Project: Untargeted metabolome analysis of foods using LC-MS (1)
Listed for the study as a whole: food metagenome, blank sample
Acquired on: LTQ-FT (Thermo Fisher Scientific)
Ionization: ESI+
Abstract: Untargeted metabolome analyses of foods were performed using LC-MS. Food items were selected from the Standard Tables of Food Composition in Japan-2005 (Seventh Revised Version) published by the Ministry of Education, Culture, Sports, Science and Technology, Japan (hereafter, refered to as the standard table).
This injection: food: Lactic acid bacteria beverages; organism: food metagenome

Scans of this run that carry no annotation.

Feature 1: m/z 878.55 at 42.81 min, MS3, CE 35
634.4440 100
746.5550 30
861.6349 26
617.5809 12
502.3681 12
860.5540 10
616.7753 6
609.2814 6
764.4977 4

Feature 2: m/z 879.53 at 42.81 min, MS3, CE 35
635.4915 100
634.4273 66
862.5540 47
747.5945 28
861.5555 16
618.5310 16
617.3965 13
503.4995 13
502.4006 10
764.6118 7
746.5767 7
616.4478 6
765.4283 5
610.2808 5
480.1340 4
782.6437 4

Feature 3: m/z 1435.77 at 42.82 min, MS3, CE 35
1407.8391 100
1418.7292 82
1417.7964 68
1191.6062 62
1304.5847 31
1390.7125 29
1173.6841 26
1322.6150 26
1336.6600 24
929.6401 22
943.5876 22
1400.0471 21
1223.7341 19
1272.7478 18
634.4315 14
1010.8362 13
502.4963 12
1028.8083 12
1020.9960 11
1076.7856 11
1320.8616 11
616.4645 10
827.4553 10
1043.5530 9
754.2429 9
1273.4368 9
883.5227 9
709.6881 8
736.8833 8
1195.8582 8
1405.9771 8
664.5271 8
1072.0806 7
817.0877 7
1000.3718 7
1270.7089 7

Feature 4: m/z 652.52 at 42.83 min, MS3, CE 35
530.3612 100
244.0854 25
579.4427 14
609.4448 10
522.9364 10
635.1333 8
638.1447 6
571.0612 5
530.9821 5
532.7494 5

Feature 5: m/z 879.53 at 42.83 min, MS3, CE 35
635.5254 100
634.3828 54
862.6032 54
747.4636 33
618.4250 18
617.5589 15
538.4847 8
765.3267 7
861.4815 7
502.6100 7
844.5411 7
610.4283 7
817.7709 5
503.5384 5

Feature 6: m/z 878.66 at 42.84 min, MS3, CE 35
634.4555 100
746.5673 26
861.4624 25
617.2167 11
860.7438 11
502.4177 8
635.3542 7
480.4969 7
519.6492 5
747.4297 4

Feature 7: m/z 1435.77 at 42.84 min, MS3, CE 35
1407.8629 100
1418.8763 83
1417.7556 71
1336.8811 46
1191.7319 38
1272.7952 31
1173.6533 28
1322.4750 20
1028.2330 18
929.6478 18
664.4324 13
1319.9062 13
1028.8685 11
1155.8088 11
1400.6741 11
1390.7762 10
787.4038 10
674.4991 10
1175.8629 10
1037.4368 10
867.5479 9
966.9314 9
666.3962 8
868.5258 8
1276.6439 7
799.1014 7
1389.5994 6
1031.8079 6
1291.6375 6
826.9121 6
1020.8879 6
1373.7871 6
1130.8402 6
1060.6403 6
1071.6636 5
799.7403 5

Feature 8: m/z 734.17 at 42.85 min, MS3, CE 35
725.5923 100
244.1160 49
604.5853 40
550.8216 34
612.8820 25
660.9972 25
595.4714 23
245.3385 20
616.6520 20
603.5937 19
652.5312 18
713.4675 15
620.9599 10
558.1588 10
605.4992 9
214.9751 9
727.9478 8
646.9800 8
599.0069 7
445.2397 5

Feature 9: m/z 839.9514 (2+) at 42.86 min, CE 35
1435.7548 100
652.6441 62
734.0681 45
1059.6704 28
1436.8885 23
1303.6903 18
1060.6790 16
620.2950 11
244.2028 8
766.9875 6
1223.5361 6
530.5404 6
724.8709 4

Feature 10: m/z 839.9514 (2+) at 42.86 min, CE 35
1435.8070 100
652.6417 83
1436.7983 63
734.2131 56
1059.5728 30
1060.6689 23
1303.7393 20
1304.8192 11
766.9392 7
530.4071 7
1223.7523 6
767.5821 6
1061.7786 6
244.1483 6
984.6941 4

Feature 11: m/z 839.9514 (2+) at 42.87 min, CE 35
1435.7931 100
652.6265 99
1436.8523 75
734.2469 61
1059.6262 28
1437.8934 26
1060.6555 26
767.1305 16
1303.6582 14
1304.6794 14
1061.6230 13
244.1891 12
653.4852 11
620.3281 10
1223.7024 8
530.5441 7
735.0998 5
718.3760 5
643.7682 4
822.5879 4
695.4725 4

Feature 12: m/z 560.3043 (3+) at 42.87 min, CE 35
718.5676 100
734.1429 33
652.3884 18
489.8177 11
709.6290 11
244.1670 10
767.0363 7
704.4615 5
653.0700 5
